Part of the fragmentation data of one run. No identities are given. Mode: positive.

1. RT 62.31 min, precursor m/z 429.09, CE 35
MZ	I(rel)
334.97	3
341.06	100
356.95	2
358.55	10
367.16	2
374.92	14
385.14	4
385.97	2
387.80	12
390.77	5
392.08	4
392.77	23
393.83	5
400.80	3
401.83	3
408.86	3
410.75	87
411.83	16

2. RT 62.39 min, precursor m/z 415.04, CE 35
MZ	I(rel)
287.36	2
326.96	100
343.85	4
344.57	4
354.94	3
368.94	2
370.84	5
373.31	2
373.92	4
376.88	6
378.82	21
379.74	4
391.70	2
395.20	4
396.80	75
397.86	16
399.09	4
414.79	11

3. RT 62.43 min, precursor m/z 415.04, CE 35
MZ	I(rel)
327.06	100
344.58	12
356.92	1
368.71	3
370.26	2
370.93	4
371.74	3
373.66	11
377.01	5
378.83	8
379.78	5
387.21	2
391.40	3
394.72	3
395.39	2
396.88	68
397.90	14
399.07	6

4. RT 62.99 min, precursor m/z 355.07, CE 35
MZ	I(rel)
260.86	1
266.93	100
269.09	1
284.48	1
285.09	14
310.82	2
313.95	1
318.74	2
326.95	2
336.80	28
337.84	4
339.00	4
354.88	5

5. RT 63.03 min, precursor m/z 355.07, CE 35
MZ	I(rel)
260.89	1
267.06	100
284.85	11
318.89	2
327.76	1
336.85	30
337.97	4
339.09	4
354.80	3

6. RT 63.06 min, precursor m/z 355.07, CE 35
MZ	I(rel)
260.83	1
267.01	100
269.00	1
284.93	15
313.72	1
318.93	2
320.34	1
326.93	1
334.84	1
336.86	28
337.90	3
339.07	5
354.76	6

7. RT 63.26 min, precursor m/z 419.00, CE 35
MZ	I(rel)
324.24	2
329.06	2
330.06	4
331.18	1
338.90	1
372.81	2
374.94	3
375.82	2
377.83	4
382.93	4
387.08	2
390.75	1
399.19	2
400.88	100
401.92	9
403.04	14
417.45	2
418.67	14

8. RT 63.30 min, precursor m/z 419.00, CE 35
MZ	I(rel)
325.02	3
328.06	1
329.06	1
330.01	4
357.04	2
372.79	2
374.89	2
375.79	2
377.72	2
379.12	1
382.87	5
388.66	1
390.78	2
398.76	3
400.85	100
401.78	8
402.99	17
418.84	11

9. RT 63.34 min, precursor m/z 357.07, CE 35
MZ	I(rel)
268.94	6
270.10	9
270.96	4
279.33	2
286.71	2
301.02	2
304.89	1
314.80	3
316.02	1
317.53	3
322.78	2
326.95	7
330.66	2
332.82	1
339.05	3
340.99	100
341.82	3
342.82	3

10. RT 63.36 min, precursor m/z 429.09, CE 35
MZ	I(rel)
340.96	100
357.35	2
358.10	5
358.82	5
374.91	6
383.96	3
384.96	4
385.77	4
387.89	5
391.01	5
392.14	2
393.01	7
400.78	5
408.78	3
410.13	10
410.79	86
411.79	21
428.86	10

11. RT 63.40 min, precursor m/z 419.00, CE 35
MZ	I(rel)
325.07	4
329.08	2
330.08	5
356.13	2
372.91	2
375.83	2
377.75	2
382.78	6
383.87	2
386.96	1
390.31	2
391.10	5
391.87	2
398.99	2
400.88	100
401.83	8
402.91	19
418.67	17

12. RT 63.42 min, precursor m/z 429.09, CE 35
MZ	I(rel)
334.79	3
341.16	100
357.99	4
358.67	5
372.96	3
374.89	11
384.82	7
385.90	4
387.89	3
390.96	4
392.82	6
393.57	2
394.71	2
400.59	5
408.88	5
410.80	94
411.93	18
428.79	12

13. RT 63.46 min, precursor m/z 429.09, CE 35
MZ	I(rel)
334.83	4
341.14	100
357.07	3
357.99	6
358.67	4
374.82	7
382.90	3
384.95	7
387.90	4
390.80	4
392.80	9
400.63	3
401.84	3
408.76	5
410.14	11
410.80	95
411.83	13
428.83	9

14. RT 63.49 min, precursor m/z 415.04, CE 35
MZ	I(rel)
320.97	5
326.96	100
344.58	12
353.80	3
368.80	4
370.37	3
372.00	3
373.77	5
374.74	2
378.29	3
378.96	6
386.89	5
387.97	3
394.86	6
396.77	92
397.76	10
399.11	6
414.69	12

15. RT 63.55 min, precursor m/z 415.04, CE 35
MZ	I(rel)
326.86	100
329.15	3
343.84	3
344.84	8
356.80	2
370.12	4
371.07	7
371.92	5
373.12	3
373.93	3
377.15	2
378.82	5
386.74	3
394.97	6
396.84	96
397.89	10
398.92	7
414.74	18

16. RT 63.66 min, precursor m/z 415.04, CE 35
MZ	I(rel)
300.99	2
326.50	13
327.13	99
344.39	7
345.01	4
368.78	4
371.08	4
373.82	3
376.84	4
378.85	9
386.89	3
387.76	3
389.12	3
394.85	4
396.76	100
397.74	8
399.13	8
414.73	15

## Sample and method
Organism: Homo sapiens
Mass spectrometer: Thermo LTQ XL
Study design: In-gel proteomic characterization of pooled exercise-induced sweat to deepen coverage of the sweat protein content. Pooled sweat was separated on two SDS-PAGE gels with different loading (peptide-based vs protein-based), and gel slices were analysed.
Run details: treatment: exercise on treadmill; method: gel loaded with 175ug_Peptide; fraction: gel slice 13; material: sweat
Project: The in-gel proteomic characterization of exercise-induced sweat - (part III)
